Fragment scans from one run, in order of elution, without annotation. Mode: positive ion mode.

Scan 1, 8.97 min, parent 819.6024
**Top [> 70 %]** 195.0359
**Mid [10–30 %]** 184.0728; 761.5766
**Low [≤ 10 %]** 116.9683; 185.0763

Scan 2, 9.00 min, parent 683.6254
**Top [> 70 %]** 578.5187; 59.0636; 410.3341
**High [30–70 %]** 409.3301; 384.3196; 383.3147
**Mid [10–30 %]** 577.5181
**Low [≤ 10 %]** 550.4883

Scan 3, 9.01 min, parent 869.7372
**Top [> 70 %]** 869.7300
**Mid [10–30 %]** 184.0734; 858.6913
**Low [≤ 10 %]** 689.6367; 821.5997; 859.6978; 697.6088; 826.5645; 851.7308

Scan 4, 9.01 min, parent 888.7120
**Top [> 70 %]** 853.7236
**High [30–70 %]** 830.6617; 689.6392
**Mid [10–30 %]** 599.4994; 573.4847; 691.6460; 571.4698; 575.4986
**Low [≤ 10 %]** 871.7314; 703.6541; 601.5129; 184.0731; 339.2877; 426.4030

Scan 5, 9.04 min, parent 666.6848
**Top [> 70 %]** 666.6795
**Mid [10–30 %]** 59.0624
**Low [≤ 10 %]** 631.5588; 551.5077; 341.3022; 607.5737; 264.2632; 649.5481; 649.5851; 367.3181; 631.5905; 365.3138; 337.2749; 311.2959

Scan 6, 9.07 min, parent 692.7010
**Top [> 70 %]** 692.7020
**High [30–70 %]** 577.5172
**Mid [10–30 %]** 59.0636
**Low [≤ 10 %]** 184.0734

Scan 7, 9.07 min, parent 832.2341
**Top [> 70 %]** 690.6434
**High [30–70 %]** 691.6482
**Low [≤ 10 %]** 832.2380; 689.6425; 184.0734

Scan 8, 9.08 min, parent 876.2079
**Top [> 70 %]** 184.0733
**High [30–70 %]** 185.0766; 872.7006
**Mid [10–30 %]** 186.0771
**Low [≤ 10 %]** 690.6401; 873.7101; 858.6874; 689.6386; 125.0017; 874.7073

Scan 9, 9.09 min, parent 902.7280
**Top [> 70 %]** 844.6742
**High [30–70 %]** 902.7281
**Mid [10–30 %]** 184.0740
**Low [≤ 10 %]** 867.7427

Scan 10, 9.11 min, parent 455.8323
**Top [> 70 %]** 321.2088
**Mid [10–30 %]** 455.8305; 407.3187
**Low [≤ 10 %]** 339.2203

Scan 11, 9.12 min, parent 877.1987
**Top [> 70 %]** 184.0731; 873.7068; 872.7059; 858.6876
**High [30–70 %]** 859.6931; 877.1918; 185.0760
**Mid [10–30 %]** 186.0771; 821.6068; 691.6556; 822.6119; 835.6133
**Low [≤ 10 %]** 874.7101; 836.6204

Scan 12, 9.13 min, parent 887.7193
**Top [> 70 %]** 887.7247
**High [30–70 %]** 690.6447
**Mid [10–30 %]** 708.6495; 339.2873; 425.3974; 426.4007
**Low [≤ 10 %]** 689.6432; 340.2928; 870.7169; 184.0729; 880.6700; 885.7050; 884.7001; 873.7052

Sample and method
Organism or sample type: Mus musculus
Material: sciatic nerve
Time: 36 weeks of age
Strain: BKS (C57BLKS/J)
Genotype: db/+ heterozygote
Method: QTOF positive mode
Treatment: control diet
Title: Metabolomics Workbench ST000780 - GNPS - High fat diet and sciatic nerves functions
